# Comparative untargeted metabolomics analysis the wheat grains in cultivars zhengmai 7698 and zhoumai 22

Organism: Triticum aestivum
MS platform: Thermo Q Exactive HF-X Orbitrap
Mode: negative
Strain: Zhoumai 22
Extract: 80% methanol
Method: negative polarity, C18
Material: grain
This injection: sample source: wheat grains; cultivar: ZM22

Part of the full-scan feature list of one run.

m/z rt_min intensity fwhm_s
191.946 11.86 9.0e6 6
150.947 11.86 8.1e6 6
128.877 11.86 7.5e6 6
310.858 11.86 6.8e6 8
321.904 11.86 4.7e6 6
178.962 11.86 4.6e6 5
300.902 11.86 4.6e6 8
154.898 11.86 4.1e6 4
492.831 11.86 4.1e6 12
230.905 11.86 3.7e6 4
205.839 11.86 3.0e6 4
201.889 11.86 2.9e6 4
207.836 11.86 2.8e6 3
156.895 11.86 2.7e6 4
376.909 11.86 2.5e6 6
203.886 11.86 2.3e6 4
157.862 11.86 2.3e6 4
158.846 11.86 2.1e6 4
136.968 11.86 2.0e6 7
506.869 11.86 1.9e6 6
159.859 11.86 1.8e6 4
360.863 11.86 1.6e6 4
181.917 11.86 1.6e6 4
576.792 11.86 1.6e6 8
244.940 11.86 1.6e6 5
215.868 11.86 1.6e6 4
168.934 11.86 1.5e6 4
690.778 11.86 1.5e6 15
386.864 11.86 1.4e6 5
494.828 11.86 1.4e6 8
172.867 11.87 7.7e6 6
232.915 11.87 6.7e6 7
362.873 11.87 5.8e6 8
152.944 11.87 2.7e6 6
234.912 11.87 2.4e6 6
284.857 11.87 2.4e6 4
187.860 11.87 2.1e6 4
378.845 11.87 1.9e6 9
446.833 11.87 1.7e6 9
122.893 11.87 1.6e6 6
173.894 11.87 1.5e6 5
286.854 11.87 1.5e6 4
278.908 11.87 1.5e6 7
259.934 11.87 1.3e6 6
168.920 11.87 1.3e6 5
174.864 11.87 1.3e6 6
